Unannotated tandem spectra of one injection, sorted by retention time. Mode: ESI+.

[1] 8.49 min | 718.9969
<peaks>
103.043 43%
117.096 100%
157.109 42%
157.126 55%
175.136 91%
233.177 56%
313.202 47%
389.258 53%
447.296 58%
491.284 59%
549.327 44%
607.368 49%
665.409 42%
715.478 60%
</peaks>

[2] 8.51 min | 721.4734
<peaks>
103.043 2%
117.095 7%
175.136 3%
233.178 2%
313.202 2%
375.205 3%
389.254 3%
433.246 3%
447.290 3%
491.283 3%
505.337 2%
607.368 4%
665.407 2%
721.475 100%
</peaks>

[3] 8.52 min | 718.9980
<peaks>
117.095 100%
157.125 46%
175.137 74%
186.128 46%
233.177 58%
375.200 32%
389.253 49%
433.243 39%
447.295 33%
491.286 37%
549.333 43%
607.369 45%
665.402 32%
715.493 44%
</peaks>

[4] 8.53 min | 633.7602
<peaks>
115.080 22%
117.096 100%
157.126 27%
175.137 51%
233.178 31%
255.159 21%
313.199 43%
331.210 34%
389.255 83%
390.258 24%
447.297 73%
505.341 73%
563.379 51%
621.421 38%
</peaks>

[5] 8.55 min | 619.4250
<peaks>
87.048 42%
99.085 45%
117.096 91%
133.091 42%
175.137 60%
233.177 40%
313.201 39%
389.256 100%
447.290 71%
481.262 38%
505.336 69%
539.306 46%
597.338 64%
616.395 50%
</peaks>

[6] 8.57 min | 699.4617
<peaks>
117.096 8%
133.090 3%
175.138 5%
233.181 2%
313.203 2%
331.208 3%
389.217 3%
389.249 3%
447.257 2%
447.295 3%
505.312 2%
670.959 2%
679.427 3%
699.462 100%
</peaks>

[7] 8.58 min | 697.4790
<peaks>
99.084 43%
115.079 42%
117.060 58%
117.095 99%
133.090 43%
157.128 42%
175.137 100%
233.178 50%
389.219 79%
447.260 41%
447.292 41%
505.301 53%
670.457 43%
670.970 44%
</peaks>

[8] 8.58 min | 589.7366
<peaks>
117.095 79%
133.090 43%
175.138 100%
313.202 54%
331.209 48%
389.253 74%
393.213 56%
411.252 52%
429.281 36%
447.295 82%
505.332 52%
563.374 53%
567.336 44%
586.695 40%
</peaks>

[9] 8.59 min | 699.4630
<peaks>
99.085 3%
117.059 3%
117.096 7%
175.136 5%
233.179 3%
389.219 3%
389.255 3%
447.262 3%
447.293 3%
505.297 2%
505.331 2%
621.389 3%
670.960 3%
699.462 100%
</peaks>

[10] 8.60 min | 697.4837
<peaks>
117.059 58%
117.096 100%
157.125 60%
175.139 90%
186.128 42%
233.178 41%
389.217 60%
389.251 51%
447.264 52%
447.293 50%
505.307 43%
505.329 51%
670.462 81%
679.428 53%
</peaks>

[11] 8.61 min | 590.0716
<peaks>
89.063 34%
117.095 71%
175.135 43%
313.198 34%
389.255 83%
393.211 41%
429.286 33%
447.296 100%
451.253 51%
505.332 73%
509.292 32%
563.385 35%
567.341 40%
587.551 32%
</peaks>

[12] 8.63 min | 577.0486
<peaks>
117.095 12%
133.091 5%
175.136 13%
233.178 6%
313.201 9%
371.241 6%
389.255 16%
390.257 6%
407.233 6%
447.294 16%
476.299 6%
505.329 15%
563.375 7%
577.048 100%
</peaks>

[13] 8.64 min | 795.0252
<peaks>
117.095 6%
157.127 3%
175.137 6%
186.127 4%
233.178 4%
389.254 3%
405.213 4%
447.295 4%
505.338 3%
521.298 3%
579.333 3%
637.376 3%
753.454 3%
795.024 100%
</peaks>

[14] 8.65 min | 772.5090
<peaks>
117.095 9%
157.109 4%
157.126 3%
175.137 6%
186.128 3%
233.178 3%
389.252 4%
447.296 3%
505.337 3%
535.315 3%
651.393 3%
709.435 3%
767.477 4%
772.509 100%
</peaks>

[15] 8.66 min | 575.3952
<peaks>
117.094 47%
133.091 39%
233.181 36%
331.218 38%
349.183 69%
389.255 67%
447.295 100%
448.299 33%
465.274 33%
505.331 85%
523.313 39%
563.365 57%
573.354 35%
573.447 46%
</peaks>

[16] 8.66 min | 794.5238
<peaks>
117.094 7%
157.108 3%
157.127 4%
175.137 6%
186.128 5%
233.178 3%
389.255 4%
447.293 6%
463.255 3%
563.379 3%
579.340 3%
637.379 3%
753.458 4%
794.522 100%
</peaks>

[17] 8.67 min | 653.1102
<peaks>
89.066 30%
115.078 31%
117.095 100%
133.090 57%
175.136 43%
389.257 37%
447.297 30%
521.335 24%
609.380 25%
649.430 26%
649.753 49%
650.095 42%
650.420 74%
650.753 39%
</peaks>

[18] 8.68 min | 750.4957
<peaks>
117.095 7%
175.136 6%
233.178 3%
389.252 5%
447.296 4%
491.284 3%
549.326 4%
665.408 3%
723.451 3%
747.486 9%
747.821 9%
748.156 8%
748.489 5%
750.496 100%
</peaks>

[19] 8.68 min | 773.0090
<peaks>
117.096 8%
157.125 3%
175.137 9%
186.129 4%
233.179 6%
361.185 3%
389.250 4%
447.296 6%
505.340 3%
535.310 3%
651.393 4%
709.438 4%
767.480 3%
773.010 100%
</peaks>

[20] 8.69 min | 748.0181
<peaks>
103.044 46%
117.094 100%
157.128 40%
175.137 87%
186.130 54%
233.177 46%
389.253 59%
433.242 43%
447.293 45%
563.377 49%
744.848 47%
745.182 100%
745.513 99%
745.859 45%
</peaks>

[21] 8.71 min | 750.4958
<peaks>
117.095 5%
175.136 5%
186.127 3%
233.178 4%
447.296 3%
491.286 3%
505.332 3%
549.326 3%
723.457 3%
747.485 9%
747.819 7%
748.157 7%
748.494 3%
750.494 100%
</peaks>

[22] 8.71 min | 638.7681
<peaks>
89.064 49%
99.084 44%
117.095 100%
133.089 56%
175.136 59%
177.115 50%
233.177 60%
313.204 49%
389.253 89%
447.292 68%
505.333 57%
563.378 44%
635.743 49%
636.083 51%
</peaks>

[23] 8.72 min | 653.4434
<peaks>
89.065 26%
115.079 33%
117.095 100%
133.091 34%
144.081 34%
175.137 61%
233.177 29%
313.204 32%
389.249 67%
447.296 40%
505.336 34%
583.334 32%
650.087 27%
650.416 29%
</peaks>

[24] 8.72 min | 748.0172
<peaks>
103.043 30%
115.080 32%
117.095 55%
157.125 30%
175.138 42%
389.255 31%
433.239 28%
447.295 30%
665.408 28%
744.505 42%
744.845 83%
745.184 99%
745.516 100%
745.851 44%
</peaks>

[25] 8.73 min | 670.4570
<peaks>
117.095 6%
175.137 4%
186.129 2%
233.178 2%
313.204 2%
331.211 3%
389.252 5%
447.294 7%
448.298 2%
505.335 6%
563.375 4%
621.419 3%
622.424 2%
670.457 100%
</peaks>

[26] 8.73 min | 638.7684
<peaks>
89.065 34%
117.095 100%
175.137 44%
177.117 44%
255.164 37%
313.199 34%
389.253 82%
447.292 70%
455.268 32%
505.335 44%
563.379 50%
597.345 40%
635.412 39%
637.184 34%
</peaks>

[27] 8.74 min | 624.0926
<peaks>
117.095 100%
133.089 42%
175.136 61%
177.115 46%
233.177 40%
313.200 32%
371.236 46%
389.252 70%
447.292 80%
505.337 44%
563.378 43%
621.071 54%
621.414 80%
622.030 78%
</peaks>

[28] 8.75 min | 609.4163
<peaks>
87.050 35%
117.095 44%
133.090 53%
175.135 78%
177.116 45%
233.177 34%
313.201 37%
389.253 89%
447.292 60%
477.307 36%
505.334 52%
563.374 33%
606.062 43%
606.394 100%
</peaks>

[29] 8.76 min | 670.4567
<peaks>
117.095 7%
157.108 2%
175.138 3%
186.127 2%
233.177 2%
313.201 3%
331.211 3%
389.252 7%
447.295 7%
505.334 6%
506.340 2%
563.376 3%
621.420 4%
670.457 100%
</peaks>

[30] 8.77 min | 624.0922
<peaks>
117.094 100%
133.087 44%
175.136 43%
331.212 65%
389.253 84%
437.239 55%
447.294 76%
448.297 35%
505.334 72%
553.320 44%
563.374 42%
611.363 34%
621.412 45%
622.025 84%
</peaks>

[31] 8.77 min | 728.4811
<peaks>
117.059 2%
117.095 6%
157.126 3%
175.137 6%
186.128 3%
233.179 2%
389.254 4%
447.260 3%
447.295 4%
505.302 3%
505.335 2%
679.430 3%
699.475 2%
728.481 100%
</peaks>

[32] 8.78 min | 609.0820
<peaks>
117.096 99%
133.088 76%
175.136 100%
177.118 38%
371.240 47%
382.227 47%
389.251 87%
393.210 50%
447.293 94%
505.336 83%
563.374 54%
567.333 45%
606.057 51%
606.391 66%
</peaks>

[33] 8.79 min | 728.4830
<peaks>
117.060 3%
117.094 6%
157.106 4%
175.136 4%
186.127 3%
233.178 3%
389.255 4%
447.258 3%
447.294 4%
505.305 4%
563.347 3%
679.428 3%
699.473 2%
728.481 100%
</peaks>

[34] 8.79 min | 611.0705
<peaks>
117.095 9%
133.089 8%
175.137 11%
313.198 5%
331.211 7%
371.242 5%
389.254 12%
393.211 5%
440.270 5%
447.294 14%
505.334 10%
563.371 5%
567.337 6%
611.070 100%
</peaks>

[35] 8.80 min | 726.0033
<peaks>
108.090 38%
117.095 100%
157.126 41%
175.136 90%
233.177 68%
331.212 38%
389.252 55%
447.255 60%
447.293 47%
505.301 47%
563.344 51%
621.384 36%
722.492 58%
722.994 40%
</peaks>

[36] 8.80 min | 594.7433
<peaks>
89.064 57%
117.095 100%
133.089 52%
157.127 44%
175.135 63%
233.178 39%
331.212 40%
349.187 50%
389.251 89%
447.295 76%
505.336 73%
523.305 39%
563.378 47%
591.716 38%
</peaks>

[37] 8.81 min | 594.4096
<peaks>
89.064 32%
117.095 100%
157.126 32%
175.137 51%
313.198 33%
331.213 33%
349.186 59%
389.253 78%
447.293 84%
505.333 71%
523.307 36%
563.377 47%
581.351 50%
592.052 39%
</peaks>

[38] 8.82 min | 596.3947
<peaks>
117.094 9%
133.089 7%
175.137 9%
313.203 5%
331.211 7%
349.186 7%
371.243 5%
389.251 14%
447.289 13%
505.333 12%
523.308 5%
563.375 8%
581.348 8%
596.394 100%
</peaks>

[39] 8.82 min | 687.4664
<peaks>
89.064 31%
99.086 43%
115.078 38%
117.095 100%
133.091 57%
144.080 33%
157.125 42%
175.136 71%
447.294 42%
505.327 30%
593.387 37%
684.441 29%
684.960 43%
685.216 31%
</peaks>

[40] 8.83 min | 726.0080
<peaks>
115.080 17%
117.094 44%
157.127 23%
175.138 44%
186.130 16%
233.176 17%
389.217 21%
389.255 26%
447.296 19%
505.299 17%
621.402 18%
721.994 19%
722.496 100%
722.995 58%
</peaks>

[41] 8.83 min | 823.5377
<peaks>
99.085 4%
115.079 4%
117.094 7%
157.107 5%
175.137 6%
186.128 4%
233.178 5%
389.253 6%
447.294 4%
521.295 4%
695.414 4%
753.460 3%
811.509 4%
823.543 100%
</peaks>

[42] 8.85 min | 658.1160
<peaks>
89.064 30%
115.079 29%
117.094 100%
133.090 42%
157.125 30%
175.137 51%
177.116 50%
389.251 29%
447.300 54%
505.341 28%
563.374 35%
654.760 80%
655.097 96%
655.429 68%
</peaks>

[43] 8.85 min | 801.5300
<peaks>
117.096 6%
157.127 3%
175.137 8%
186.128 4%
215.149 2%
389.253 3%
447.294 5%
477.271 3%
505.336 4%
535.312 3%
651.398 2%
709.436 4%
767.477 3%
801.529 100%
</peaks>

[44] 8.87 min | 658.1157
<peaks>
87.049 53%
89.064 46%
99.085 31%
117.095 100%
133.090 43%
175.136 54%
177.116 47%
233.176 49%
389.256 51%
447.292 70%
505.332 42%
654.758 60%
655.091 64%
655.434 51%
</peaks>

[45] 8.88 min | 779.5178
<peaks>
99.085 3%
117.095 7%
157.108 3%
175.136 6%
186.128 4%
389.252 4%
447.294 5%
491.283 3%
505.334 4%
549.324 3%
607.373 3%
665.408 3%
723.450 3%
779.517 100%
</peaks>

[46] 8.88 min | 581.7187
<peaks>
87.048 6%
117.094 14%
133.086 6%
175.137 9%
299.141 7%
305.159 6%
313.200 8%
363.207 7%
389.249 16%
396.242 6%
447.296 16%
505.336 9%
563.373 11%
581.718 100%
</peaks>

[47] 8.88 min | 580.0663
<peaks>
87.047 43%
117.094 57%
157.127 31%
175.136 38%
233.177 29%
305.159 31%
313.202 36%
331.211 38%
363.201 59%
389.251 90%
447.295 100%
505.337 61%
563.376 59%
576.711 32%
</peaks>

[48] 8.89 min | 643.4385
<peaks>
87.048 40%
99.086 34%
117.096 100%
133.090 61%
175.135 69%
177.117 64%
233.177 49%
389.248 36%
391.233 33%
447.290 40%
505.337 37%
640.083 63%
640.420 96%
641.428 35%
</peaks>

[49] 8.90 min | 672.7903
<peaks>
117.095 18%
133.090 10%
175.134 7%
177.114 6%
389.255 8%
447.294 9%
505.335 13%
583.335 6%
641.374 7%
669.441 17%
669.767 8%
669.951 13%
670.457 100%
670.957 78%
</peaks>

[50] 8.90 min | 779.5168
<peaks>
99.084 3%
117.094 7%
157.105 3%
157.126 4%
175.137 5%
186.127 4%
233.178 4%
389.254 4%
447.293 5%
491.282 4%
505.335 3%
665.413 3%
723.454 3%
779.516 100%
</peaks>

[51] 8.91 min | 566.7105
<peaks>
81.036 4%
99.084 7%
117.095 11%
175.137 5%
233.175 5%
319.177 5%
389.252 11%
447.297 11%
461.290 5%
493.298 4%
505.335 11%
563.378 7%
564.375 4%
566.708 100%
</peaks>

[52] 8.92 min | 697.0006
<peaks>
99.085 38%
117.095 100%
157.107 31%
157.126 47%
175.136 74%
186.128 31%
233.177 44%
331.213 44%
389.254 76%
447.296 86%
505.336 80%
563.378 64%
621.420 65%
679.461 43%
</peaks>

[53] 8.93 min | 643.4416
<peaks>
89.064 38%
99.084 41%
117.094 100%
133.090 65%
175.137 68%
233.177 36%
389.249 82%
447.295 69%
491.314 48%
505.335 52%
563.375 59%
611.365 44%
621.414 43%
640.409 45%
</peaks>

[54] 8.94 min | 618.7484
<peaks>
99.086 6%
117.096 8%
133.091 8%
175.137 9%
233.179 5%
389.252 12%
447.294 12%
505.335 6%
563.369 5%
615.408 74%
615.740 100%
616.075 59%
616.410 35%
616.747 9%
</peaks>

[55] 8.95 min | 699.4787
<peaks>
99.084 2%
117.095 7%
157.108 2%
175.136 4%
186.128 3%
233.178 2%
331.212 3%
389.253 7%
447.295 9%
505.337 7%
563.378 5%
621.419 5%
679.462 3%
699.479 100%
</peaks>

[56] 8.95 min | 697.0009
<peaks>
115.079 41%
117.095 91%
157.126 41%
175.137 83%
233.179 55%
389.254 85%
447.295 100%
505.337 98%
563.376 72%
621.418 53%
679.463 45%
693.453 73%
693.790 92%
694.124 77%
</peaks>

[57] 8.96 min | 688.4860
<peaks>
115.080 36%
117.095 100%
133.089 33%
157.126 42%
175.137 74%
177.116 25%
233.179 30%
313.199 34%
389.254 63%
447.292 71%
505.339 59%
563.376 58%
621.418 41%
679.457 25%
</peaks>

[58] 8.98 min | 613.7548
<peaks>
87.048 24%
117.095 44%
133.091 27%
175.136 40%
313.203 22%
349.183 25%
389.254 42%
447.292 46%
505.330 34%
563.376 28%
610.732 28%
611.068 25%
611.389 100%
611.892 75%
</peaks>

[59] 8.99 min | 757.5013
<peaks>
117.095 11%
157.126 6%
175.136 10%
233.177 4%
389.218 4%
389.254 6%
447.260 4%
447.293 8%
505.335 7%
563.375 5%
621.416 5%
679.451 4%
737.490 4%
757.502 100%
</peaks>

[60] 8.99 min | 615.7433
<peaks>
99.084 6%
117.095 11%
175.136 12%
313.197 6%
331.209 5%
349.187 5%
389.250 12%
418.261 5%
447.294 15%
505.328 11%
506.339 4%
563.374 7%
581.353 5%
615.741 100%
</peaks>

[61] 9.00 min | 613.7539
<peaks>
115.078 30%
117.095 96%
133.090 34%
175.136 55%
331.208 39%
349.185 40%
389.248 87%
407.222 32%
447.292 79%
505.331 66%
563.372 62%
610.735 36%
611.391 100%
611.891 84%
</peaks>

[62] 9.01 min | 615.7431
<peaks>
87.049 5%
117.096 13%
133.090 6%
175.136 8%
349.185 8%
371.238 5%
389.252 15%
447.293 17%
448.296 5%
476.299 7%
505.337 10%
563.372 9%
581.353 5%
615.740 100%
</peaks>

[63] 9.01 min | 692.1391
<peaks>
89.064 41%
117.095 100%
133.090 67%
157.126 39%
175.136 74%
177.116 43%
233.178 54%
389.253 61%
447.291 42%
505.333 47%
621.421 40%
688.778 68%
689.117 74%
689.448 39%
</peaks>

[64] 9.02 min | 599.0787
<peaks>
117.095 76%
133.088 58%
157.126 43%
175.136 46%
313.204 36%
331.211 42%
363.197 48%
389.253 76%
447.295 100%
505.336 66%
537.322 42%
563.379 49%
595.368 62%
596.060 64%
</peaks>

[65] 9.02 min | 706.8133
<peaks>
89.064 34%
99.085 34%
117.095 100%
133.091 63%
157.126 43%
175.137 65%
177.117 30%
233.179 44%
389.253 35%
447.293 41%
505.338 30%
563.373 32%
670.452 29%
703.456 33%
</peaks>

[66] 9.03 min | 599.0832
<peaks>
117.095 66%
133.090 31%
175.138 59%
233.178 41%
331.208 38%
389.254 80%
421.245 29%
447.296 100%
448.301 28%
505.339 71%
537.328 34%
563.377 40%
595.373 39%
596.387 34%
</peaks>

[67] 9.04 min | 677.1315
<peaks>
87.049 27%
89.065 47%
99.085 41%
115.079 33%
117.095 100%
133.090 61%
157.126 26%
175.137 49%
177.116 42%
389.251 34%
505.334 30%
674.112 89%
674.446 84%
674.777 41%
</peaks>

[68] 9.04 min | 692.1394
<peaks>
87.049 32%
99.085 36%
115.079 33%
117.095 100%
133.090 47%
157.127 31%
175.137 72%
233.179 44%
389.252 38%
447.293 60%
505.339 38%
563.377 38%
688.784 45%
689.118 48%
</peaks>

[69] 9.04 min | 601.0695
<peaks>
99.086 5%
117.095 11%
175.137 7%
305.159 6%
313.203 5%
363.201 5%
389.254 13%
447.294 16%
483.307 5%
505.340 8%
512.332 5%
563.378 6%
595.366 7%
601.067 100%
</peaks>

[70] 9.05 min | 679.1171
<peaks>
87.048 5%
89.064 5%
99.085 6%
115.079 6%
117.096 8%
133.090 10%
157.126 5%
175.136 10%
177.117 10%
447.289 5%
676.092 5%
676.432 6%
677.419 8%
679.118 100%
</peaks>

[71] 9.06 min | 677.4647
<peaks>
87.049 36%
89.064 45%
99.085 39%
115.079 35%
117.095 100%
133.090 68%
157.125 55%
175.137 50%
177.116 37%
505.333 41%
563.378 37%
674.108 51%
674.448 61%
674.777 34%
</peaks>

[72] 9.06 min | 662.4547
<peaks>
89.064 29%
99.086 27%
117.094 57%
133.090 62%
175.137 47%
177.117 38%
233.177 28%
419.265 31%
623.399 36%
659.437 100%
659.694 31%
659.771 85%
660.108 41%
660.444 29%
</peaks>

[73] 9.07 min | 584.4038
<peaks>
117.095 100%
133.091 38%
157.127 38%
175.139 33%
186.128 43%
313.203 41%
389.254 91%
447.294 93%
493.296 41%
505.336 69%
506.340 36%
563.382 48%
581.383 37%
582.371 58%
</peaks>

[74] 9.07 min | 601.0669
<peaks>
117.095 12%
175.138 7%
305.160 5%
313.204 6%
363.202 6%
389.252 11%
447.295 15%
454.287 6%
479.283 4%
505.335 11%
537.329 7%
563.381 7%
595.368 6%
601.067 100%
</peaks>

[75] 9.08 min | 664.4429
<peaks>
89.064 5%
99.085 7%
117.096 12%
133.090 9%
157.127 6%
175.137 7%
177.118 6%
233.180 7%
389.254 5%
447.294 7%
505.339 7%
661.422 7%
662.089 5%
664.442 100%
</peaks>

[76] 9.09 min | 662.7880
<peaks>
87.049 59%
89.064 67%
99.084 73%
115.078 41%
117.095 83%
133.090 86%
157.126 63%
175.136 100%
177.115 46%
389.250 51%
447.296 63%
505.331 45%
659.436 82%
659.770 96%
</peaks>

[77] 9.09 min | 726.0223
<peaks>
117.095 100%
157.125 32%
175.137 78%
186.128 35%
233.178 50%
389.252 60%
447.295 75%
505.336 60%
563.379 51%
621.421 52%
679.459 42%
722.805 72%
723.141 77%
723.476 48%
</peaks>

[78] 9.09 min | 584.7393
<peaks>
117.095 70%
313.200 59%
377.216 39%
389.253 67%
435.257 27%
447.297 100%
461.294 25%
493.296 38%
505.336 63%
551.340 26%
563.377 49%
581.373 28%
582.366 42%
582.869 28%
</peaks>

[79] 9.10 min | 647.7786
<peaks>
89.064 29%
115.080 27%
117.094 69%
133.090 67%
157.125 27%
175.136 60%
389.250 27%
419.265 29%
447.292 36%
563.375 31%
644.754 97%
645.092 100%
645.423 63%
645.766 30%
</peaks>

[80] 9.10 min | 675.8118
<peaks>
87.049 37%
99.084 34%
115.078 40%
117.095 68%
133.090 33%
175.139 37%
389.253 55%
447.292 49%
505.337 63%
563.380 41%
621.419 38%
673.438 97%
673.772 100%
674.106 81%
</peaks>

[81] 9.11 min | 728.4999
<peaks>
117.095 6%
157.108 3%
157.126 2%
175.137 5%
186.128 3%
313.201 3%
331.212 3%
389.254 7%
447.295 8%
505.335 8%
563.379 6%
621.421 6%
679.460 4%
728.500 100%
</peaks>

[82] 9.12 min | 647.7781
<peaks>
99.085 33%
115.079 38%
117.094 100%
133.091 66%
157.127 49%
175.137 49%
389.251 46%
447.294 46%
505.333 53%
563.376 38%
621.418 33%
644.760 69%
645.088 60%
645.430 36%
</peaks>

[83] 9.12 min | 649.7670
<peaks>
99.085 5%
117.094 10%
133.090 8%
175.136 6%
177.116 5%
389.252 9%
447.295 10%
505.335 9%
563.375 7%
621.420 5%
646.742 6%
647.081 5%
647.421 5%
649.764 100%
</peaks>

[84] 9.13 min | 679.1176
<peaks>
117.095 14%
157.127 7%
166.095 6%
175.136 10%
177.116 6%
233.179 6%
389.252 10%
447.296 13%
505.335 8%
563.380 9%
621.420 7%
655.387 6%
677.408 9%
679.115 100%
</peaks>

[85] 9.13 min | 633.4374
<peaks>
87.048 31%
99.084 23%
117.095 54%
133.090 40%
175.136 50%
389.249 33%
447.292 34%
505.335 33%
563.373 28%
630.084 65%
630.418 100%
630.751 39%
631.087 25%
631.914 36%
</peaks>

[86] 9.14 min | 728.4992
<peaks>
117.095 6%
157.109 3%
175.137 5%
186.128 3%
233.177 3%
313.201 2%
331.211 3%
389.253 6%
447.295 8%
505.335 7%
563.377 6%
621.418 5%
679.461 4%
728.499 100%
</peaks>

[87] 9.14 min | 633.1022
<peaks>
87.049 46%
89.064 37%
115.080 39%
117.095 90%
133.089 39%
175.136 72%
389.250 54%
447.291 82%
505.335 51%
563.381 48%
621.419 38%
630.080 83%
630.417 100%
630.750 66%
</peaks>

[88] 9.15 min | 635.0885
<peaks>
87.048 6%
89.064 6%
117.095 12%
133.090 5%
175.137 7%
389.252 11%
447.291 9%
505.332 9%
563.379 7%
621.419 6%
631.908 5%
632.158 7%
632.409 9%
635.087 100%
</peaks>

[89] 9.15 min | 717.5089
<peaks>
99.085 40%
115.079 27%
117.095 100%
157.125 48%
175.136 82%
233.178 59%
389.251 59%
447.293 67%
505.338 61%
563.375 53%
621.415 36%
679.465 44%
713.808 83%
714.136 47%
</peaks>

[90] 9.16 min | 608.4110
<peaks>
103.043 12%
115.080 14%
117.095 34%
133.088 17%
157.122 13%
175.136 23%
389.250 27%
447.292 24%
505.336 20%
563.375 15%
605.402 100%
605.738 91%
606.071 49%
606.405 34%
</peaks>

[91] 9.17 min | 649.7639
<peaks>
117.094 11%
133.090 6%
175.136 8%
313.202 5%
389.253 12%
393.212 7%
411.250 5%
440.269 6%
447.294 13%
505.334 12%
563.379 8%
621.417 5%
625.379 8%
649.763 100%
</peaks>

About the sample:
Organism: Mus musculus
Instrument: impact
Study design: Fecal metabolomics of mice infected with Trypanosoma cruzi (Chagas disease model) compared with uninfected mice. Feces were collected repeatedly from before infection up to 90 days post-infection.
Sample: treatment: Trypanosoma cruzi infection (CL+Luc); health: Chagas disease (infected); extract: 50% methanol; time: day 17 post-infection; infection phase: post; method: LC-MS C18 positive ESI, maXis Impact; material: feces; latitude and longitude as deposited: 32.84 N, 117.26 W
Keywords: Chagas, fecal, Trypanosoma cruzi
MassIVE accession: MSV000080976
